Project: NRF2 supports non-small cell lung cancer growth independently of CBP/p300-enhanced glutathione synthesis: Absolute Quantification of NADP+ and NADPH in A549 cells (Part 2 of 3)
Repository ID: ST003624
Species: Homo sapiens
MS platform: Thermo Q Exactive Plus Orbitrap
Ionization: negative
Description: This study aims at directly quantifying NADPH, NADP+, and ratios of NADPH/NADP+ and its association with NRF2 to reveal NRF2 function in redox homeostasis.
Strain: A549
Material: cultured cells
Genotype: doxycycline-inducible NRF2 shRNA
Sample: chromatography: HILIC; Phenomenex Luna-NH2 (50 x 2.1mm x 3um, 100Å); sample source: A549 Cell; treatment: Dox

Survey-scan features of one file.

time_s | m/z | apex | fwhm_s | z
68 | 144.030 | 6.9e4 | 4 | -
68 | 201.802 | 6.1e4 | 4 | -
69 | 252.942 | 1.7e6 | 2 | -
69 | 168.915 | 1.3e6 | 4 | -
69 | 254.939 | 7.3e5 | 2 | -
69 | 174.964 | 7.1e5 | 2 | -
69 | 210.062 | 6.5e5 | 19 | -
69 | 251.946 | 4.4e5 | 3 | -
69 | 253.942 | 3.0e5 | 2 | -
69 | 176.962 | 2.8e5 | 2 | -
69 | 226.873 | 2.5e5 | 4 | -
69 | 228.870 | 2.3e5 | 4 | -
69 | 197.029 | 2.0e5 | 4 | -
69 | 342.734 | 1.8e5 | 4 | -
69 | 173.968 | 1.7e5 | 2 | -
69 | 180.944 | 1.5e5 | 2 | -
69 | 340.737 | 9.1e4 | 3 | -
69 | 460.649 | 8.4e4 | 3 | -
69 | 175.965 | 8.3e4 | 3 | -
69 | 198.925 | 6.7e4 | 5 | -
69 | 255.939 | 6.5e4 | 2 | -
69 | 268.801 | 6.9e5 | 4 | -
69 | 234.921 | 5.0e5 | 2 | -
69 | 270.798 | 4.5e5 | 4 | -
69 | 292.892 | 4.1e5 | 2 | -
69 | 196.037 | 2.7e5 | 5 | 1
69 | 364.890 | 2.0e5 | 1 | -
69 | 288.770 | 1.9e5 | 4 | -
69 | 214.914 | 1.6e5 | 2 | -
69 | 298.752 | 1.6e5 | 4 | -
69 | 344.731 | 1.4e5 | 4 | -
69 | 326.760 | 1.4e5 | 4 | -
69 | 289.909 | 1.4e5 | 1 | -
69 | 310.902 | 1.0e5 | 1 | -
69 | 328.757 | 1.0e5 | 4 | -
69 | 293.892 | 1.0e5 | 1 | -
69 | 366.886 | 9.4e4 | 1 | -
69 | 230.867 | 9.2e4 | 4 | -
69 | 304.744 | 8.6e4 | 5 | -
69 | 400.693 | 8.5e4 | 3 | -
69 | 256.960 | 8.3e4 | 3 | -
69 | 324.763 | 8.0e4 | 3 | -
69 | 476.622 | 7.4e4 | 4 | -
69 | 346.728 | 6.9e4 | 4 | -
69 | 209.934 | 1.6e6 | 2 | 1
69 | 288.909 | 8.6e5 | 2 | -
69 | 284.775 | 7.3e5 | 4 | -
69 | 233.924 | 6.1e5 | 2 | -
69 | 286.772 | 5.2e5 | 4 | -
69 | 104.954 | 5.0e5 | 18 | -
69 | 266.804 | 4.8e5 | 4 | -
69 | 282.778 | 4.7e5 | 4 | -
69 | 224.820 | 4.3e5 | 6 | -
69 | 212.928 | 4.1e5 | 3 | -
69 | 212.840 | 4.1e5 | 6 | -
69 | 300.749 | 3.4e5 | 4 | -
69 | 228.814 | 3.2e5 | 6 | -
69 | 287.912 | 3.2e5 | 1 | -
69 | 262.784 | 2.7e5 | 4 | -
69 | 302.746 | 2.2e5 | 4 | -
69 | 278.758 | 1.9e5 | 5 | -
69 | 272.795 | 1.6e5 | 4 | -
69 | 264.781 | 1.6e5 | 4 | -
69 | 280.755 | 1.6e5 | 3 | -
69 | 360.705 | 1.3e5 | 3 | -
69 | 358.708 | 1.3e5 | 3 | -
69 | 244.787 | 1.2e5 | 5 | -
69 | 268.902 | 1.1e5 | 2 | -
69 | 276.761 | 9.9e4 | 5 | -
69 | 290.906 | 9.0e4 | 2 | -
69 | 418.664 | 8.3e4 | 4 | -
69 | 316.723 | 8.2e4 | 3 | -
69 | 356.711 | 8.0e4 | 4 | -
69 | 266.778 | 7.2e4 | 3 | -
69 | 292.946 | 6.9e4 | 2 | -
69 | 362.703 | 6.8e4 | 3 | -
70 | 150.887 | 1.9e6 | 15 | -
70 | 210.843 | 9.1e5 | 6 | -
70 | 226.817 | 6.0e5 | 5 | -
70 | 166.861 | 2.8e5 | 16 | -
70 | 242.790 | 1.7e5 | 6 | -
70 | 260.787 | 1.6e5 | 4 | -
70 | 184.832 | 1.4e5 | 13 | -
70 | 240.793 | 1.3e5 | 6 | -
70 | 170.855 | 1.2e5 | 14 | -
70 | 214.837 | 8.5e4 | 6 | -
70 | 199.038 | 3.5e5 | 15 | -
70 | 168.858 | 3.3e5 | 15 | -
70 | 130.890 | 1.1e6 | 6 | -
70 | 154.881 | 6.6e5 | 15 | -
70 | 156.878 | 8.8e4 | 16 | -
70 | 230.811 | 7.2e4 | 7 | -
71 | 270.976 | 6.6e5 | 11 | -
71 | 220.799 | 1.7e5 | 14 | -
71 | 269.979 | 1.6e5 | 11 | -
72 | 245.043 | 1.4e5 | 14 | -
72 | 182.835 | 1.0e5 | 14 | -
72 | 222.797 | 9.7e4 | 14 | -
72 | 392.960 | 1.6e5 | 9 | 1
72 | 304.946 | 1.5e5 | 9 | 1
72 | 218.802 | 1.2e5 | 14 | -
72 | 391.964 | 7.5e4 | 10 | -
72 | 112.896 | 8.1e5 | 13 | -
73 | 70.946 | 1.8e5 | 4 | -
73 | 89.970 | 1.2e5 | 9 | -
73 | 193.979 | 1.0e5 | 9 | -
73 | 200.932 | 7.9e4 | 8 | -
73 | 114.895 | 7.6e4 | 12 | -
73 | 198.935 | 6.6e4 | 8 | -
73 | 192.998 | 7.5e4 | 10 | -
74 | 140.976 | 2.1e5 | 9 | -
74 | 87.973 | 1.6e5 | 9 | -
74 | 144.970 | 8.5e4 | 9 | -
75 | 226.969 | 2.5e5 | 9 | -
75 | 258.976 | 7.7e4 | 11 | -
75 | 435.893 | 6.7e4 | 9 | -
75 | 356.916 | 6.7e4 | 10 | -
75 | 142.973 | 2.0e5 | 8 | -
75 | 236.929 | 1.2e5 | 11 | -
75 | 89.028 | 7.0e4 | 5 | -
75 | 70.946 | 2.0e5 | 7 | -
75 | 195.976 | 1.3e5 | 8 | -
76 | 94.928 | 1.8e5 | 7 | -
76 | 72.943 | 1.3e5 | 10 | -
76 | 233.048 | 8.6e4 | 6 | -
76 | 197.973 | 7.4e4 | 9 | -
76 | 434.893 | 1.5e5 | 10 | -
77 | 92.925 | 3.3e5 | 7 | -
77 | 379.909 | 1.1e5 | 11 | -
77 | 381.905 | 6.1e4 | 9 | -
77 | 94.929 | 1.8e5 | 7 | -
77 | 308.099 | 1.6e5 | 7 | -
78 | 302.928 | 1.4e5 | 11 | -
78 | 487.284 | 9.9e4 | 16 | 1
78 | 112.986 | 8.7e5 | 2 | -
78 | 311.912 | 3.0e5 | 16 | -
78 | 380.906 | 2.1e5 | 10 | -
78 | 301.932 | 7.5e4 | 11 | -
78 | 202.829 | 4.2e5 | 14 | -
78 | 164.928 | 4.1e5 | 14 | -
78 | 333.062 | 3.6e5 | 13 | -
78 | 94.923 | 1.4e5 | 5 | -
78 | 166.925 | 1.3e5 | 15 | -
78 | 208.820 | 8.3e4 | 13 | -
79 | 314.906 | 5.3e5 | 15 | -
79 | 204.826 | 5.3e5 | 14 | -
79 | 92.931 | 2.7e5 | 4 | -
79 | 150.861 | 1.9e5 | 13 | -
79 | 335.903 | 1.2e5 | 14 | -
79 | 440.873 | 1.1e5 | 9 | 1
79 | 148.864 | 1.8e6 | 14 | -
79 | 312.909 | 1.3e6 | 15 | -
79 | 174.957 | 2.9e5 | 14 | -
79 | 154.899 | 6.0e5 | 14 | -
79 | 206.823 | 2.6e5 | 14 | -
79 | 315.905 | 1.1e5 | 15 | -
80 | 337.898 | 1.2e5 | 14 | -
80 | 61.018 | 4.9e5 | 4 | -
81 | 336.899 | 4.6e5 | 14 | -
81 | 174.954 | 1.7e5 | 5 | -
81 | 94.930 | 6.6e4 | 7 | -
81 | 142.021 | 4.3e5 | 2 | -
81 | 156.896 | 3.5e5 | 14 | -
81 | 338.895 | 8.6e4 | 8 | -
81 | 266.778 | 8.0e4 | 4 | -
81 | 222.081 | 7.1e4 | 7 | -
81 | 188.972 | 1.7e6 | 9 | 1
81 | 149.046 | 9.2e5 | 4 | -
81 | 212.928 | 4.7e5 | 6 | -
81 | 172.908 | 1.9e5 | 8 | -
81 | 264.781 | 1.7e5 | 5 | -
81 | 260.787 | 1.5e5 | 6 | -
81 | 396.866 | 8.5e4 | 8 | -
81 | 235.921 | 8.2e4 | 3 | -
81 | 316.981 | 7.8e4 | 8 | -
81 | 390.886 | 7.4e4 | 6 | -
81 | 126.996 | 6.5e4 | 6 | -
82 | 286.912 | 1.8e6 | 2 | -
82 | 178.943 | 1.4e6 | 9 | 1
82 | 209.934 | 1.3e6 | 5 | 1
82 | 288.909 | 7.2e5 | 2 | -
82 | 234.921 | 5.1e5 | 2 | -
82 | 233.924 | 4.9e5 | 3 | -
82 | 292.892 | 4.0e5 | 2 | -
82 | 287.912 | 2.5e5 | 2 | -
82 | 364.889 | 1.6e5 | 2 | 1
82 | 214.914 | 1.3e5 | 3 | -
82 | 289.909 | 1.0e5 | 2 | -
82 | 268.902 | 1.0e5 | 5 | -
82 | 290.906 | 1.0e5 | 2 | -
82 | 219.846 | 1.0e5 | 5 | -
82 | 326.760 | 7.8e4 | 4 | -
82 | 212.857 | 7.4e4 | 6 | -
82 | 344.731 | 7.4e4 | 5 | -
82 | 310.903 | 6.7e4 | 2 | -
82 | 214.854 | 6.4e4 | 9 | -
82 | 270.898 | 6.3e4 | 3 | -
82 | 168.915 | 1.5e6 | 10 | 1
82 | 126.904 | 3.0e5 | 6 | -
82 | 226.873 | 2.2e5 | 4 | -
